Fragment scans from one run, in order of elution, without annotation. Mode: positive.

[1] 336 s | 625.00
> 114.0917 50
> 146.0604 26
> 156.0775 15
> 210.1486 16
> 228.1667 28
> 238.1606 21
> 240.1748 50
> 341.2423 15
> 396.2727 36
> 411.2226 14
> 505.3724 35
> 538.2941 27
> 538.7977 13
> 556.2755 27
> 564.3622 100
> 565.3651 31
> 577.3932 13
> 592.2528 13

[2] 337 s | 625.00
> 114.0916 50
> 146.0603 18
> 156.0771 14
> 210.1493 13
> 228.1609 15
> 228.1732 12
> 238.1593 25
> 240.1750 49
> 341.2452 18
> 396.2728 28
> 423.3614 18
> 505.3723 43
> 506.3755 13
> 538.2937 16
> 556.2756 16
> 564.3622 100
> 565.3658 31
> 577.3924 12

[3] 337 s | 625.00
> 114.0918 64
> 146.0603 21
> 156.0778 16
> 210.1492 19
> 226.1592 14
> 228.1656 27
> 238.1599 32
> 240.1756 60
> 242.1908 15
> 341.2440 21
> 396.2726 22
> 423.3619 37
> 479.1523 14
> 505.3717 48
> 506.3736 14
> 564.3626 100
> 565.3641 30
> 599.3941 13

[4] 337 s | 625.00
> 114.0917 87
> 135.0806 19
> 146.0611 26
> 156.0775 21
> 210.1497 29
> 226.1588 17
> 228.1639 33
> 238.1595 34
> 240.1749 66
> 265.1087 22
> 341.2450 27
> 396.2741 23
> 423.3615 53
> 439.3609 18
> 441.3717 18
> 479.1530 23
> 505.3708 45
> 564.3628 100
> 565.3649 29
> 591.4067 19

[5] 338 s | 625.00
> 114.0918 94
> 135.0797 22
> 146.0603 27
> 156.0772 26
> 196.1708 19
> 210.1471 35
> 228.1610 28
> 238.1599 28
> 240.1753 58
> 242.1904 21
> 265.1088 24
> 341.2448 25
> 423.3618 44
> 439.3591 27
> 479.1529 28
> 505.3715 24
> 564.3621 100
> 565.3646 28
> 591.4092 24

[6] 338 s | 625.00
> 114.0916 64
> 135.0801 13
> 146.0607 18
> 156.0773 24
> 196.1704 14
> 210.1478 24
> 226.1578 13
> 228.1618 22
> 240.1750 33
> 242.1897 13
> 265.1097 15
> 341.2444 18
> 397.3047 14
> 423.3610 16
> 439.3576 26
> 479.1529 18
> 564.3616 100
> 565.3646 29
> 591.4070 17

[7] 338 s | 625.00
> 110.0708 10
> 114.0921 47
> 146.0612 11
> 156.0775 20
> 196.1698 10
> 210.1480 17
> 228.1628 16
> 240.1753 23
> 242.1900 9
> 244.2070 10
> 265.1106 9
> 341.2436 11
> 397.3046 12
> 439.3588 17
> 479.1518 9
> 542.3796 12
> 564.3619 100
> 565.3653 30

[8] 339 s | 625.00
> 100.1128 7
> 110.0714 9
> 114.0919 37
> 146.0604 9
> 156.0775 18
> 210.1478 14
> 228.1627 11
> 240.1751 18
> 242.1908 7
> 245.0976 7
> 341.2455 9
> 386.2164 7
> 397.3050 9
> 439.3597 7
> 542.3810 11
> 564.3626 100
> 565.3655 31
> 592.2507 16
> 623.2324 7

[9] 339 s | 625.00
> 110.0713 13
> 114.0918 33
> 135.0808 7
> 146.0603 11
> 156.0775 26
> 208.1133 7
> 210.1484 13
> 222.1859 7
> 228.1618 11
> 240.1764 20
> 245.0960 17
> 341.2445 8
> 386.2155 9
> 519.2620 9
> 542.3796 13
> 564.3618 100
> 565.3650 32
> 592.2523 35
> 593.2547 11

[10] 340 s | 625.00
> 110.0714 18
> 114.0920 33
> 135.0809 7
> 146.0610 12
> 156.0773 33
> 208.1127 10
> 210.1484 13
> 222.1285 11
> 222.1858 12
> 228.1655 13
> 240.1764 22
> 245.0968 29
> 386.2154 9
> 437.1846 7
> 479.1524 8
> 519.2618 13
> 542.3807 14
> 560.3092 9
> 564.3627 100
> 565.2426 8
> 565.3652 30
> 592.2521 44
> 593.2554 15

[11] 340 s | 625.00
> 110.0717 28
> 114.0920 47
> 135.0810 10
> 146.0605 17
> 156.0775 54
> 208.1131 20
> 210.1480 19
> 222.1287 21
> 222.1859 16
> 228.1618 14
> 240.1763 29
> 245.0959 43
> 265.1093 11
> 341.2460 11
> 479.1541 13
> 493.1651 11
> 519.2610 18
> 542.3801 15
> 560.3088 22
> 564.3625 100
> 565.2413 20
> 565.3647 30
> 577.3945 13
> 592.2528 54
> 593.2562 17

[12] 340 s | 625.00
> 110.0714 37
> 114.0920 80
> 135.0803 18
> 146.0607 30
> 156.0774 77
> 208.1126 37
> 210.1477 31
> 222.1280 39
> 222.1867 20
> 240.1754 39
> 242.1909 19
> 245.0964 54
> 252.1750 21
> 265.1090 20
> 479.1530 25
> 519.2606 26
> 560.3079 52
> 560.8100 26
> 564.3625 100
> 565.2411 35
> 565.3643 29
> 577.3943 28
> 592.2522 57
> 593.2545 18

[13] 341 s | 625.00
> 110.0714 33
> 114.0918 100
> 146.0608 27
> 156.0770 65
> 208.1128 33
> 210.1490 31
> 222.1284 39
> 228.1610 24
> 228.1736 24
> 240.1759 35
> 245.0964 40
> 252.1750 27
> 265.1093 23
> 479.1523 31
> 560.3085 54
> 560.8116 29
> 564.3624 52
> 565.2416 33
> 577.3944 38
> 592.2518 32
> 618.4555 29

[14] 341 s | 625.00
> 110.0703 24
> 114.0916 100
> 146.0605 29
> 156.0777 46
> 208.1120 24
> 210.1486 33
> 222.1281 24
> 228.1678 56
> 240.1748 36
> 245.0954 23
> 252.1750 36
> 265.1095 24
> 341.2455 24
> 479.1532 27
> 560.3093 33
> 577.3936 43
> 618.4559 48

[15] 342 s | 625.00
> 114.0920 100
> 146.0611 44
> 156.0776 35
> 210.1492 31
> 228.1672 50
> 240.1758 43
> 252.1750 29
> 341.2455 24
> 411.2242 21
> 455.2292 21
> 479.1545 22
> 556.2747 32
> 577.3943 45
> 618.4564 51

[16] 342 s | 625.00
> 114.0921 100
> 146.0607 76
> 156.0785 31
> 210.1488 33
> 222.1859 25
> 228.1621 28
> 240.1760 62
> 252.1759 28
> 274.1556 35
> 310.1771 26
> 341.2451 26
> 411.2246 54
> 455.2290 38
> 556.2709 100
> 557.2779 26
> 570.2578 24
> 577.3944 49
> 618.4567 46

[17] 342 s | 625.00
> 114.0919 57
> 129.1028 19
> 146.0605 63
> 156.0780 19
> 210.1492 17
> 222.1862 19
> 228.1641 23
> 240.1760 57
> 274.1555 27
> 310.1769 18
> 411.2248 52
> 455.2283 24
> 556.2704 100
> 557.2784 25
> 577.3939 36
> 618.4545 20

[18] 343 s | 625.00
> 114.0920 67
> 129.1026 19
> 146.0604 64
> 210.1495 18
> 228.1629 22
> 240.1757 83
> 274.1553 29
> 411.2237 58
> 455.2284 22
> 556.2724 100
> 557.2781 29
> 577.3945 56

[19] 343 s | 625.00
> 114.0921 77
> 146.0609 54
> 210.1480 23
> 228.1614 23
> 240.1758 100
> 241.1793 18
> 244.2072 19
> 252.1758 21
> 274.1551 19
> 341.2462 19
> 411.2244 43
> 556.2468 35
> 556.2733 77
> 557.2779 22
> 577.3947 75
> 578.3966 24

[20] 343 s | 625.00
> 114.0920 91
> 146.0607 45
> 210.1492 30
> 228.1617 27
> 240.1753 100
> 241.1794 20
> 244.2067 25
> 252.1749 26
> 341.2456 21
> 411.2240 31
> 556.2448 30
> 556.2761 45
> 577.3942 99
> 578.3969 29

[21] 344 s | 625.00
> 114.0920 96
> 120.0812 21
> 146.0606 32
> 156.0781 21
> 196.1706 19
> 210.1471 35
> 228.1626 28
> 240.1751 84
> 244.2070 22
> 252.1750 38
> 256.2062 21
> 276.1026 21
> 277.1539 19
> 341.2438 21
> 556.2749 27
> 577.3939 100
> 578.3965 31

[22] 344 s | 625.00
> 114.0920 100
> 120.0809 23
> 146.0605 25
> 196.1709 23
> 210.1493 28
> 228.1615 26
> 240.1749 75
> 242.1918 18
> 244.2057 23
> 252.1758 48
> 256.2058 23
> 276.1029 25
> 277.1547 21
> 341.2447 21
> 420.2321 18
> 516.3119 21
> 577.3940 99
> 578.3983 32
> 582.3229 21

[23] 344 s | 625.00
> 100.1118 18
> 114.0920 100
> 120.0810 22
> 146.0605 25
> 149.0241 20
> 196.1693 18
> 210.1468 38
> 228.1636 27
> 240.1748 65
> 244.2063 20
> 252.1755 51
> 256.2062 23
> 276.1021 19
> 341.2444 22
> 420.2339 17
> 577.3941 80
> 578.3973 25
> 582.3232 37
> 582.8229 19

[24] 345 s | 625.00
> 100.1128 19
> 114.0916 100
> 146.0607 23
> 149.0237 25
> 196.1701 20
> 210.1492 26
> 228.1630 26
> 240.1752 75
> 241.1795 15
> 244.2061 22
> 252.1753 49
> 256.2065 25
> 341.2435 21
> 553.9101 15
> 575.8939 16
> 577.3936 64
> 578.3949 21
> 582.3221 49
> 582.8228 27
> 618.4553 25

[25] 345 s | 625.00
> 100.1126 16
> 114.0919 100
> 146.0612 18
> 149.0235 26
> 166.0508 16
> 196.1703 21
> 210.1299 17
> 210.1486 22
> 228.1654 33
> 240.1752 76
> 241.1781 15
> 244.2061 23
> 252.1751 46
> 256.2057 24
> 341.2455 19
> 553.9112 15
> 575.8925 16
> 577.3932 44
> 578.3935 16
> 582.3229 46
> 582.8236 25
> 591.4098 15
> 618.4565 40

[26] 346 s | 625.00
> 100.1124 19
> 114.0920 100
> 146.0608 20
> 149.0241 30
> 166.0506 17
> 196.1697 19
> 210.1284 16
> 210.1501 20
> 226.1583 18
> 227.1745 15
> 228.1607 21
> 240.1754 83
> 241.1794 15
> 244.2060 25
> 252.1754 44
> 256.2060 22
> 315.1787 17
> 341.2463 18
> 575.8931 19
> 577.3945 28
> 582.3234 29
> 582.8225 15
> 591.4083 16
> 618.4562 47
> 619.4574 17

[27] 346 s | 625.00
> 100.1127 19
> 114.0920 100
> 146.0610 20
> 149.0237 25
> 166.0513 16
> 196.1707 21
> 206.1184 30
> 210.1494 25
> 224.1431 19
> 226.1592 21
> 228.1615 24
> 240.1754 81
> 244.2058 25
> 252.1755 50
> 256.2061 19
> 295.2401 19
> 315.1793 21
> 341.2453 19
> 504.3426 16
> 553.9114 17
> 575.8937 18
> 577.3956 16
> 582.3240 16
> 591.4095 20
> 618.4572 45
> 619.4571 16

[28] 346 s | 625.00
> 100.1126 16
> 114.0918 100
> 146.0607 28
> 149.0235 22
> 178.1233 27
> 196.1703 20
> 203.0817 21
> 206.1180 60
> 210.1310 18
> 210.1491 26
> 224.1438 18
> 226.1577 18
> 228.1605 24
> 229.0487 19
> 240.1756 77
> 244.2065 28
> 252.1750 51
> 256.2058 18
> 279.2068 19
> 295.2383 16
> 315.1781 24
> 341.2451 18
> 442.2473 19
> 553.9116 17
> 575.8945 21
> 591.4099 17
> 618.4561 31

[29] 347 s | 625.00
> 100.1122 18
> 114.0916 100
> 146.0602 32
> 149.0240 18
> 178.1231 42
> 196.1706 20
> 203.0818 30
> 206.1180 80
> 210.1482 31
> 224.1432 18
> 228.1627 35
> 229.0480 22
> 240.1752 76
> 244.2057 29
> 252.1749 53
> 256.2050 21
> 285.1577 30
> 315.1781 30
> 331.0817 27
> 435.1264 20
> 439.3597 17
> 553.9097 18
> 575.8931 20
> 589.2672 18
> 618.4544 19

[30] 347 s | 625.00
> 114.0919 100
> 146.0607 35
> 178.1228 36
> 181.0970 26
> 203.0826 26
> 206.1175 68
> 210.1484 32
> 228.1628 32
> 229.0489 24
> 240.1752 60
> 244.2060 31
> 252.1749 43
> 256.2064 20
> 263.1754 22
> 285.1572 51
> 315.0502 17
> 315.1786 27
> 331.0829 43
> 341.2448 20
> 435.1273 22
> 439.3591 23
> 553.9116 18
> 575.8957 21

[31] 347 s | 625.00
> 100.1128 17
> 114.0919 100
> 146.0609 29
> 178.1232 27
> 181.0973 41
> 203.0820 18
> 206.1182 52
> 210.1487 30
> 228.1628 32
> 229.0482 21
> 240.1755 51
> 244.2063 35
> 252.1754 40
> 256.2069 21
> 263.1760 36
> 285.1582 87
> 315.0512 25
> 315.1789 29
> 331.0823 51
> 341.2436 17
> 435.1281 19
> 439.3586 34
> 553.9125 18
> 575.8923 21

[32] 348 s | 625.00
> 100.0764 15
> 114.0922 87
> 136.0774 16
> 146.0612 23
> 181.0978 46
> 196.1710 15
> 206.1187 29
> 210.1484 29
> 228.1618 23
> 240.1756 39
> 244.2067 35
> 252.1754 30
> 256.2068 16
> 263.1762 40
> 285.1587 100
> 286.1619 17
> 315.0511 19
> 315.1790 21
> 331.0829 40
> 341.2456 17
> 439.3585 30
> 457.3696 16

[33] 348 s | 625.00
> 100.1131 16
> 114.0918 80
> 136.0770 14
> 146.0605 24
> 181.0972 42
> 206.1185 17
> 210.1485 22
> 222.1284 14
> 228.1633 27
> 240.1750 40
> 244.2066 40
> 252.1754 26
> 256.2061 16
> 263.1758 38
> 285.1580 100
> 286.1607 16
> 303.2078 18
> 310.1773 27
> 315.1775 17
> 331.0820 28
> 430.2414 16
> 439.3585 25
> 455.2293 39
> 575.8936 15

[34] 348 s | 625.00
> 100.1131 19
> 114.0919 100
> 120.0814 22
> 146.0606 36
> 181.0976 45
> 196.1712 19
> 210.1466 38
> 221.0923 23
> 221.1300 26
> 222.1295 36
> 228.1615 25
> 240.1758 58
> 244.2064 52
> 252.1756 29
> 256.2063 21
> 263.1759 38
> 285.1582 94
> 303.2077 35
> 310.1769 64
> 331.0829 24
> 430.2415 28
> 439.3588 22
> 455.2298 83
> 456.2348 24
> 604.3350 19

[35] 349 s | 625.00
> 114.0919 100
> 120.0809 21
> 146.0605 39
> 181.0976 27
> 210.1483 33
> 221.0928 26
> 221.1293 29
> 222.1290 61
> 228.1621 26
> 240.1757 61
> 244.2066 48
> 252.1752 32
> 256.2063 22
> 263.1761 25
> 285.1579 52
> 303.2077 45
> 310.1768 71
> 430.2419 33
> 455.2292 92
> 456.2331 24
> 556.2425 50
> 592.2519 20
> 604.3361 34

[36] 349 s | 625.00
> 114.0920 81
> 146.0607 28
> 210.1476 28
> 221.1290 24
> 222.1290 63
> 223.1333 18
> 228.1629 22
> 240.1755 46
> 244.2068 38
> 252.1752 28
> 274.1200 18
> 285.1586 19
> 303.2080 35
> 310.1769 41
> 430.2417 18
> 437.1833 18
> 455.2295 53
> 556.2415 100
> 557.2448 31
> 592.2524 18
> 604.3352 30
> 604.8362 17

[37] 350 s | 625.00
> 114.0917 48
> 146.0605 15
> 156.0779 11
> 210.1494 15
> 221.1285 11
> 222.1294 39
> 223.1346 11
> 228.1628 14
> 240.1747 28
> 244.2065 25
> 252.1755 18
> 256.2060 12
> 274.1197 18
> 303.2079 15
> 310.1771 14
> 437.1826 15
> 455.2296 19
> 513.1373 14
> 556.2407 100
> 557.2438 30
> 592.2518 10
> 604.3340 15

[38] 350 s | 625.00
> 114.0919 46
> 135.0813 10
> 146.0606 14
> 156.0774 12
> 210.1483 13
> 222.1297 25
> 228.1621 12
> 240.1753 30
> 244.2066 25
> 246.2434 9
> 252.1748 16
> 256.2066 11
> 274.1191 16
> 341.2456 10
> 437.1827 14
> 513.1385 14
> 556.2413 100
> 557.2438 31
> 604.3343 9
> 610.4501 9

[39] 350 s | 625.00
> 100.1129 12
> 114.0921 65
> 135.0807 11
> 146.0611 17
> 156.0772 14
> 196.1705 13
> 210.1468 18
> 222.1287 19
> 228.1627 17
> 240.1754 45
> 244.2065 32
> 246.2430 15
> 252.1751 23
> 256.2060 16
> 274.1192 17
> 437.1835 16
> 513.1375 14
> 556.2418 100
> 557.2437 31
> 575.8941 12
> 592.2526 11
> 610.4525 11

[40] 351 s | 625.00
> 114.0919 100
> 135.0805 17
> 146.0603 25
> 156.0778 18
> 196.1699 19
> 210.1484 32
> 222.1286 17
> 228.1627 30
> 229.0482 21
> 240.1749 80
> 241.1785 17
> 244.2062 45
> 246.2434 27
> 252.1756 37
> 256.2058 26
> 341.2450 17
> 435.1268 17
> 556.2419 93
> 557.2449 28
> 575.8941 17
> 610.4537 21

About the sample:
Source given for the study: cover crops
Run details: method: UPLC T3 column, positive mode, Q-TOF DIA; material: root exudate; setting: hydroponic
Project: CoverCrop RootExudates LCMS/MS DIA
